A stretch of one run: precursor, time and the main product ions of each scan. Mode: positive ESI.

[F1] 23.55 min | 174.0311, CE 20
40.9836;1000,
90.8350;1000,
114.0757;1000,
116.9949;1000

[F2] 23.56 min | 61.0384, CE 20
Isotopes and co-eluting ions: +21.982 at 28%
42.3798;1000,
45.3481;1000,
51.0155;1000

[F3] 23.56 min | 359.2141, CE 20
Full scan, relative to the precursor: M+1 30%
43.0177;559,
43.9837;153,
54.0777;153,
59.9065;153,
146.8756;153,
194.9374;746,
209.9355;407,
242.7365;153,
332.0324;153,
359.2192;1000

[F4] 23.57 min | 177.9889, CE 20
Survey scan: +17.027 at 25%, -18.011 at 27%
53.0381;1000,
55.9333;719,
61.0542;158,
90.0443;158,
128.9996;158,
161.9968;158

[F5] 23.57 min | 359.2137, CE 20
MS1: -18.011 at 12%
53.0381;1000,
62.0591;477,
104.8879;83,
132.0649;83,
173.0125;83,
201.1101;83,
206.8637;358,
227.0001;83,
240.8358;266,
259.2331;83,
355.1438;83

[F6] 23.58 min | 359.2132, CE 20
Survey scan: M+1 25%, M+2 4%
50.9078;173,
75.0436;750,
80.0799;173,
100.1144;173,
163.9129;173,
164.9828;1000,
165.8767;173,
171.8790;461,
184.2368;173,
206.9016;423,
235.9961;173,
246.8481;173,
257.9592;173,
310.7893;173,
347.1915;173,
352.7427;173,
359.2133;404

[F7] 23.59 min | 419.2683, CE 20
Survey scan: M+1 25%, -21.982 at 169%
46.0760;69,
56.0534;69,
71.9166;69,
192.9389;69,
194.1109;69,
222.8254;305,
246.9370;69,
286.9375;69,
311.0498;76,
323.8864;69,
328.0270;198,
342.9464;69,
352.6542;69,
359.2125;305,
419.2737;1000

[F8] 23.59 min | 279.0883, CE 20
51.9266;105,
55.9332;837,
61.0380;616,
71.0831;896,
80.8950;105,
100.9293;651,
100.9668;349,
115.9822;477,
117.9330;442,
118.9423;535,
128.9386;535,
130.9726;384,
135.9456;1000,
141.9706;488,
158.9743;442,
160.9865;512,
161.9931;744,
176.9841;419,
178.9965;395,
191.1072;116,
207.0219;477,
279.0923;291

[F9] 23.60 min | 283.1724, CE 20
43.6117;75,
44.0119;747,
45.0337;1000,
55.0539;259,
55.7619;52,
57.0690;144,
67.0529;333,
69.0680;299,
71.0874;276,
73.0286;322,
75.5987;52,
113.2345;52,
117.5430;52,
142.2197;52,
144.2210;52,
147.4743;52,
163.9189;52,
166.3142;52,
193.8854;52,
220.9831;52,
234.5376;52

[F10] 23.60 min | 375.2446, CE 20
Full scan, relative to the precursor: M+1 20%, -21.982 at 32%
44.0585;108,
55.0532;157,
58.0573;24,
85.9677;100,
121.0069;24,
133.8300;24,
144.1606;24,
155.9254;24,
234.9638;24,
242.9097;117,
253.0602;24,
254.8586;24,
306.9002;62,
323.8864;24,
360.4356;24,
366.1093;24,
375.2464;1000

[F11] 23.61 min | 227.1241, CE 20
40.8729;250,
57.0689;1000,
85.6068;250,
95.5950;250,
108.6654;250,
114.7886;250,
125.8223;250,
170.0401;250,
194.2686;250,
208.1788;250

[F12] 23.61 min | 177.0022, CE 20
42.5283;100,
43.3791;100,
55.9332;278,
56.9637;1000,
74.1949;100,
82.8261;100,
90.9625;500,
98.5948;100,
136.7109;100,
136.8138;100,
137.0658;100,
139.2699;100,
149.0075;389,
156.9988;100,
166.2494;100,
171.6260;100,
172.1082;100

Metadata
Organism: Homo sapiens
Acquired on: Bruker TIMS tof MS
Preparation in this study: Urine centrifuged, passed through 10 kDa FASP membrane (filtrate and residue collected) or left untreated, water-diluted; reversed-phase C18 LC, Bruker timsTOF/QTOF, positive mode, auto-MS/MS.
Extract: FASP filtrate
Material: urine
This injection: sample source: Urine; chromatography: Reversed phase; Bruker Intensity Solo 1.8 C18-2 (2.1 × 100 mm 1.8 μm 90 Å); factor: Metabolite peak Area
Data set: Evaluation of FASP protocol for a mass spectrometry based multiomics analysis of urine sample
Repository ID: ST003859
